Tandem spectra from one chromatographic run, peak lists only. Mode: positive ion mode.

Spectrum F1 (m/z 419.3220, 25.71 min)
127.1561:46 149.0391:35 166.9511:11 273.7451:7 275.0970:92 275.9211:2 293.1901:100 373.9341:2

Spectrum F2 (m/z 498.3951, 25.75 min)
236.1651:12 480.3771:100 481.3350:24

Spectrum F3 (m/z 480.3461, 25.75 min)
144.0560:100 145.0511:6 162.0861:13 200.1431:39 201.1670:4 218.1471:8 263.2310:2 377.2641:1 393.3241:65 394.2900:21 421.2521:1 436.3600:85 437.3411:32 438.3151:1

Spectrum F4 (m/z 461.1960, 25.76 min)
181.0121:97 181.8850:4 196.9101:5 198.9731:62 252.9610:13 322.9570:6 325.2220:100 326.1920:32 363.1031:24 363.7200:4 380.9590:4 405.1040:9 406.1230:4 416.4801:6 433.2861:4 442.2231:13 443.3851:17 445.0331:7

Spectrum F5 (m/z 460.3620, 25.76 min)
236.1541:13 237.1540:3 442.3400:100 443.3501:26

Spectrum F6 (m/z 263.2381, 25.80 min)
95.0561:7 108.9981:7 123.1411:6 133.1110:5 135.1291:8 137.1731:7 147.1051:5 149.1490:8 151.1011:12 161.1681:8 163.1110:7 165.1491:17 175.1151:10 179.1631:7 189.1691:7 205.2491:4 245.1981:100 246.1960:5

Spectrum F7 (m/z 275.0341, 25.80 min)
85.0581:69 127.1521:100 127.9580:2 149.0291:38

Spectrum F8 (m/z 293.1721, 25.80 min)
85.1081:6 127.0981:12 139.1310:4 149.0861:100 154.9480:3 167.0091:40 275.0660:11

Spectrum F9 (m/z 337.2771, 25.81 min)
105.0701:74 107.0890:66 109.1180:88 119.0980:59 121.1241:93 123.1130:52 133.1411:73 135.1320:71 137.1310:30 147.1011:57 149.1200:69 151.1950:45 161.0651:56 175.1190:62 189.1431:45 245.2111:84 263.1891:100 319.3000:94

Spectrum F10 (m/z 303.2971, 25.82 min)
93.0681:19 95.0961:30 107.1460:24 109.1051:28 121.1321:64 123.1181:20 135.1681:78 137.1621:19 149.1221:100 163.2141:63 177.1261:65 191.1300:42 205.1960:47 207.2370:16 219.2771:45 221.2821:17 233.1961:42 247.2811:47

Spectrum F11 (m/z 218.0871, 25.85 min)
134.0501:7 136.0541:8 138.0931:9 144.0721:16 147.0460:6 162.0551:17 164.0380:5 166.0490:6 172.0551:100 173.0650:13 175.1551:6 176.0820:6 177.1251:8 189.0840:7 190.1151:67 191.1320:9 200.0630:19 201.0281:6

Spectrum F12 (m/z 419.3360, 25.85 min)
127.0931:44 148.9941:35 167.0841:5 274.3040:18 275.0891:100 275.9781:2 293.1481:70 294.0240:2

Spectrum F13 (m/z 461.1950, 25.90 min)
181.0521:21 181.9560:1 182.9200:2 199.0530:8 239.9980:1 252.9540:2 309.0311:1 309.9880:1 323.0161:2 325.2070:16 326.1390:7 326.9671:2 362.0871:1 363.2411:5 373.9630:1 391.3180:1 433.2230:2 461.1981:100

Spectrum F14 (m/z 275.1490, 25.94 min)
71.1890:4 85.1241:65 127.0991:100 148.9681:56 149.9111:1

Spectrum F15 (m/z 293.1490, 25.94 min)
85.1090:3 127.1601:11 139.1541:3 149.0051:100 154.9791:3 167.0191:23 275.0840:11

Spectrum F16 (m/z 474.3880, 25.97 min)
236.1591:13 237.1411:2 456.3651:100 457.3351:29

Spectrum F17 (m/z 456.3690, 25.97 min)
144.1581:100 145.1411:6 162.1581:11 200.1271:28 201.1000:2 218.1651:4 368.6581:1 369.2730:54 370.2440:12 397.2641:2 412.3930:61 413.3570:16

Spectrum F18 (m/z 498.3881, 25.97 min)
236.1591:14 237.1301:1 480.3841:100 481.3660:28

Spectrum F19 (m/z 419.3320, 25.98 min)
127.0691:30 149.0171:40 166.9970:2 275.1521:100 293.1750:37

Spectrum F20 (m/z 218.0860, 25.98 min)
134.1320:3 136.1341:5 138.1301:8 144.1451:13 147.0821:6 148.0801:4 162.0331:17 163.0450:4 164.0521:8 172.0871:100 173.1321:14 176.1031:4 177.0550:8 189.0461:5 190.1251:49 191.1261:7 200.1331:17 201.0661:5

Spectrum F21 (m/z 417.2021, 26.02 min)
137.0970:1 147.1360:1 151.1351:1 154.9271:13 163.0170:1 167.1690:2 173.0020:1 203.1700:1 245.1981:38 263.2561:100 264.2210:2 279.0800:1 293.0690:2 307.1451:2 319.2220:1 321.2901:3 335.0980:4 361.2791:2

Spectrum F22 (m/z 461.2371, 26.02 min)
180.9041:92 198.9250:100 201.0910:20 240.1550:9 252.8140:17 325.1820:85 326.1941:39 338.0370:10 359.2000:12 362.1430:22 389.2190:12 390.9830:26 401.4730:10 405.1480:33 429.1870:9 443.8170:58

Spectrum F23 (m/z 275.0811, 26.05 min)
71.2121:3 85.1531:63 127.1691:77 148.9961:100

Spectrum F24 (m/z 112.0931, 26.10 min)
57.9851:7 68.9901:1 71.0861:19 83.0811:11 85.0551:100

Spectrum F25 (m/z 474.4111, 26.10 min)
236.1571:13 237.1131:1 456.3911:100 457.3590:26

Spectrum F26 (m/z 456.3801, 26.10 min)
144.0881:100 145.0551:7 162.0721:11 200.1081:27 201.0090:3 218.1640:4 369.3170:61 370.3070:12 397.4191:3 412.4181:65 413.3800:17

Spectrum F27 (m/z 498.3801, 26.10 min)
236.1241:10 237.0371:2 480.3191:100 481.3381:26 482.4281:2

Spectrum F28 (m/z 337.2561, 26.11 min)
105.0881:19 107.1201:31 109.1211:43 119.1621:36 123.0521:25 133.1190:35 135.0771:49 147.1791:20 149.1131:42 151.1251:24 161.0570:42 163.1571:46 175.1490:24 177.1821:36 189.2101:31 245.2161:54 263.2590:100 319.3191:47

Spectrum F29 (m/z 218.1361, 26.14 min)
136.0591:8 138.0820:4 144.0591:10 147.1200:7 149.8161:4 161.0230:4 162.0850:13 162.8231:4 164.0781:7 166.0481:3 172.0130:100 173.1161:13 177.1080:5 189.1331:5 190.0951:53 191.1521:8 200.1121:16 201.0701:5

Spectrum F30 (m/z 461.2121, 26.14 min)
177.0750:11 181.0231:100 182.8971:9 198.9711:52 223.2740:8 252.9900:37 304.9471:13 310.0001:8 325.2340:89 326.1691:45 339.2340:6 359.1110:12 362.9830:22 364.1031:14 381.1810:7 405.1400:22 425.4210:11 443.6790:28

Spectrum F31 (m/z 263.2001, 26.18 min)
81.0871:7 95.0810:9 111.1001:6 121.0681:5 133.0451:7 135.1621:10 137.1620:5 147.1181:5 149.1701:8 151.1561:14 161.0621:7 163.1351:7 165.0961:13 175.1000:10 179.1361:7 189.1100:6 245.2481:100 246.2281:6

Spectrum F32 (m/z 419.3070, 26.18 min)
127.1051:18 148.9611:89 150.1021:1 275.1400:100 275.9271:3 293.1971:24

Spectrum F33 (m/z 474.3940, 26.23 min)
236.1181:13 237.0171:2 456.3421:100 457.2990:26 458.2271:1

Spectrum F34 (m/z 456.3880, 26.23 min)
144.0980:100 145.0641:6 162.1301:11 200.1251:31 201.1071:2 218.1710:5 369.3091:56 370.2671:12 397.2330:2 412.4011:65 413.3831:18

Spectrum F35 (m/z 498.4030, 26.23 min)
236.1940:12 237.1341:2 480.3470:100 481.3620:24

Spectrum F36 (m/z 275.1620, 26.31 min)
71.1991:1 85.0731:14 127.1351:17 149.0601:100

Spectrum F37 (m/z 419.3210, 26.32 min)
127.1411:14 149.0681:94 150.0150:1 166.9421:1 273.7991:3 275.1411:100 275.9671:2 293.1241:17 373.8300:1

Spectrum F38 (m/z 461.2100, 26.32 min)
180.8600:68 198.9890:49 252.9490:23 266.9041:9 295.8881:14 306.2010:8 319.1090:12 322.9501:20 325.2621:100 326.3790:11 351.0481:21 359.2610:9 363.0920:14 402.3160:10 415.7811:9 442.4901:22 443.7391:79 444.4860:7

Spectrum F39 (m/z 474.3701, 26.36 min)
236.1351:12 237.1201:2 456.3560:100 457.3701:26 458.0890:2

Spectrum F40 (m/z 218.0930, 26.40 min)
134.0801:6 136.0731:7 138.0910:7 144.1121:19 147.0120:8 161.0531:4 162.0881:18 164.0091:6 166.0850:7 172.0691:100 173.0141:13 175.1401:5 177.0300:7 189.1211:7 190.0501:55 191.0451:9 200.0710:20 201.0891:5

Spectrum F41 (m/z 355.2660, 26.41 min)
109.1181:5 127.1301:74 137.0491:13 155.1221:100 156.0190:3 312.1551:1

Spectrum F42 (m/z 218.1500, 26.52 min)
134.0240:3 136.0461:10 138.1090:9 144.0740:16 148.0581:4 161.0481:4 161.9970:13 163.0330:3 164.1061:5 166.0880:6 172.0901:100 173.0141:12 176.0980:5 177.1671:11 190.1271:47 191.1011:11 200.1980:17 201.0770:7

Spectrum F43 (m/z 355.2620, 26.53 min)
109.1140:12 127.0861:100 128.0840:7 137.0670:9 155.0951:100 156.0820:10 183.1310:1 229.2540:2

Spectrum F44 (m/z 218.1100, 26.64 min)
134.1391:6 136.0591:7 138.0350:8 144.1000:11 145.1030:4 147.0521:6 161.9931:15 163.1411:4 164.0901:8 166.0641:5 172.1511:100 173.0701:16 177.0400:9 189.1270:4 190.0781:66 191.1421:13 200.1341:21 201.1361:4

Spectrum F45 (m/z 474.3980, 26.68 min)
236.1561:13 237.0921:2 456.3491:100 457.3480:29

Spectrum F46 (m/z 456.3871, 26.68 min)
144.1001:100 145.0590:6 162.1201:12 200.1131:23 201.1120:2 218.1271:7 313.3000:1 369.2671:55 370.2941:12 397.3051:2 412.3410:60 413.3360:12

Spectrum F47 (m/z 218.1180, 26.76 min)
134.0311:6 136.1311:11 144.0201:15 147.0711:4 161.0160:5 162.0211:14 164.0391:5 166.0481:6 172.1281:100 173.1321:9 176.0350:3 177.0210:7 189.0721:6 190.1171:57 191.0631:11 199.1131:5 200.0920:20 201.0110:7

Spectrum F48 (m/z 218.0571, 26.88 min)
136.0260:8 138.0951:8 144.0501:17 147.1811:6 148.1181:4 156.0890:4 159.0050:4 162.0351:18 164.0890:7 166.0550:6 172.0721:100 173.1341:16 177.0571:7 189.2211:6 190.0881:54 191.1101:6 199.2231:5 200.0921:22

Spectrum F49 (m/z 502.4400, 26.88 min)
236.1341:11 237.0581:2 483.5670:3 484.3860:100 485.3600:25 486.5271:1

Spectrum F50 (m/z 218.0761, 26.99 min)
134.0760:4 136.0171:6 138.0850:10 144.1921:13 147.0820:5 148.9861:4 159.0171:9 162.0620:14 164.1251:10 166.0410:7 172.0721:100 173.0931:22 176.9891:14 189.0561:9 190.1181:59 191.0171:4 199.0500:6 200.0771:14

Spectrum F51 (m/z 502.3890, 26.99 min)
236.1191:11 237.0461:2 483.3741:2 484.3971:100 485.3770:27

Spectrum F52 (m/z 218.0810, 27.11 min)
136.0500:10 138.1341:9 144.1221:15 145.1001:4 147.0481:7 148.0520:5 162.1060:19 164.0520:10 165.9911:6 172.0831:100 173.0261:14 175.0831:4 177.0231:4 188.9450:5 190.0761:62 191.0590:13 199.1561:5 200.1071:27

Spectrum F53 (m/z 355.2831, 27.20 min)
109.1230:7 127.1021:67 128.1140:6 137.1361:12 154.0651:1 155.1321:100 156.0771:12

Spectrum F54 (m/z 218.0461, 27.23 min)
136.0301:8 138.0100:9 144.0390:12 147.1711:5 159.0521:4 161.0910:4 162.1221:13 164.0141:8 172.1241:100 173.1181:13 175.1191:4 176.0791:6 177.0291:8 189.0410:6 190.0611:44 191.0661:8 199.1221:4 200.1081:18

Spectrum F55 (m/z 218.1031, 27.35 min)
136.1211:9 138.0290:7 144.0501:14 145.0361:4 147.0641:6 158.9391:4 160.9831:4 162.1391:13 164.0830:10 166.1061:5 172.1101:100 173.0471:14 176.0301:4 177.0310:6 189.1360:4 190.0641:54 191.0671:6 200.0911:19

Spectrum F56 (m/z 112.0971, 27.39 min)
57.9681:5 68.9000:1 71.0501:18 82.9861:10 85.0091:100

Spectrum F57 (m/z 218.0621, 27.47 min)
136.0861:7 138.0361:8 144.0331:17 147.0910:7 159.0871:4 160.9550:6 162.0150:16 164.1461:6 166.0511:4 172.0711:100 173.0880:16 175.1451:3 177.0370:8 189.0791:7 190.1591:52 191.1101:11 200.0921:24 201.0061:5

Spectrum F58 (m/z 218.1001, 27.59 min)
134.0500:3 135.0781:4 136.0611:9 138.0420:8 144.0831:10 161.0391:3 162.1501:14 163.0310:3 164.1531:8 166.0611:5 172.0691:100 173.0371:17 177.0371:5 189.1130:5 190.0991:46 190.9931:8 200.0501:18 201.1071:6

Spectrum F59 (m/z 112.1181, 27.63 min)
57.9061:6 68.9920:2 71.0541:20 82.9691:10 85.0171:100

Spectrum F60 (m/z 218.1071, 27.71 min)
136.0311:8 138.0871:10 144.1421:19 148.1271:4 156.0641:4 162.0570:12 163.0501:4 164.1061:9 172.1121:100 173.0491:17 175.0591:5 176.2091:3 177.0780:7 189.1340:9 190.0521:59 191.0461:12 200.0421:21 201.0480:6

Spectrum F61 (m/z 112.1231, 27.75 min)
57.9851:6 69.0081:2 71.0151:19 83.0231:11 85.0781:100

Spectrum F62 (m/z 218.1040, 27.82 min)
136.0741:6 138.1380:7 144.1201:14 147.0870:3 147.9811:4 161.0861:7 162.1261:10 163.1110:4 164.0061:8 166.0031:5 172.0301:100 173.0161:14 176.1211:4 177.0400:8 190.0721:57 191.0720:10 200.1001:19 201.0100:4

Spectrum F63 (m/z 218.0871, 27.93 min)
136.0420:8 138.0171:7 144.0041:14 147.0411:4 162.0380:9 164.1011:4 166.0501:6 172.0211:100 173.0161:14 175.0581:5 177.0900:9 188.0921:3 189.1491:6 190.0621:40 191.0811:9 199.1441:4 200.0871:17 201.0410:3

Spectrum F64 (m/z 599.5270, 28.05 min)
173.0541:14 177.1360:8 179.1360:9 233.1380:9 245.2271:40 249.1810:16 255.1941:11 263.2271:100 264.1931:25 319.1950:59 320.2720:39 337.3730:10 343.1830:7 414.4340:7 453.3170:11 525.4481:29 543.3160:6 577.8760:8

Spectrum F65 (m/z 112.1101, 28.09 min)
58.0030:7 68.9621:2 71.0121:20 83.0391:10 85.0681:100

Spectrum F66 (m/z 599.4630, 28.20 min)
175.1071:15 178.2040:5 189.1341:6 191.2191:5 203.0760:7 207.1160:6 215.1770:5 245.2231:21 249.2551:9 263.2050:100 264.2251:21 277.1480:5 301.3331:6 319.2421:65 320.2291:22 525.4590:17 526.3481:8 543.4170:8

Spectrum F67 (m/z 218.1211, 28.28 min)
136.1241:4 138.1150:5 144.1351:10 147.0561:5 147.9120:4 159.1841:5 161.0530:5 162.1211:16 164.0400:9 166.1241:7 172.0671:100 173.0891:14 175.1681:7 177.0890:7 189.1501:6 190.1291:44 191.0611:10 200.0831:16

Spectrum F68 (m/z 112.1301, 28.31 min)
57.9851:6 68.9481:2 71.0501:19 83.0391:10 85.0771:100

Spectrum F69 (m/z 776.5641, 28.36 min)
346.3220:11 463.2550:10 496.3191:86 497.3031:23 506.3120:14 507.4631:5 524.2911:23 525.3130:9 578.3840:5 596.4581:36 597.5081:15 614.5350:63 615.4960:20 758.5190:100 759.5211:45 760.5071:5

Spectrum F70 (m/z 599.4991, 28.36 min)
175.1571:6 179.2241:4 181.0420:5 189.1770:7 199.1810:4 235.2541:6 245.2170:8 246.0691:6 261.2960:4 263.2060:100 264.1850:10 277.3180:5 301.0890:15 319.2641:63 337.1800:3 507.3651:10 525.4570:12 581.4111:3

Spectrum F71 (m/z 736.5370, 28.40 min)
259.1681:9 276.2540:23 277.1631:4 280.2900:13 376.3591:5 394.3381:10 510.5181:12 526.5491:4 538.5060:96 539.4971:34 540.3591:4 544.5391:4 556.4891:100 557.5151:27 558.5560:30 559.4811:12 574.4811:42 575.4651:9

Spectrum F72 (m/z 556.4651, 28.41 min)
257.3141:1 259.2200:12 260.2811:1 276.2771:30 277.2720:8 281.2870:2 294.2301:1 332.2080:1 348.2190:1 510.4661:13 511.5011:4 528.4471:4 538.4891:100 539.5001:35 540.6191:2

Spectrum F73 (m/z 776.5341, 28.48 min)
346.2581:11 463.2430:10 496.3181:86 497.3070:21 506.3110:17 507.2461:5 524.3260:30 525.3420:8 596.5220:46 597.4700:20 614.4771:60 615.4540:26 758.5211:100 759.5530:43

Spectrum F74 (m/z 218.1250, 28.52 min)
134.0941:6 136.0450:9 138.0540:6 144.0941:15 145.1651:4 161.0921:4 162.0911:20 164.0261:8 166.0661:7 172.0821:100 172.9911:15 176.0310:6 177.0861:9 189.0720:8 190.0981:61 191.0340:9 200.0771:25 201.0760:5

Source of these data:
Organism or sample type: Trichophyton erinacei
Acquired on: Orbitrap Fusion
Medium: Sabouraud dextrose broth
Strain: IMI 101051
Material: culture broth extract
Extract: HP-20 resin, acetone eluate
Data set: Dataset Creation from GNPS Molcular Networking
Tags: Hedgehog, Trichophyton, Benzylpenicillin
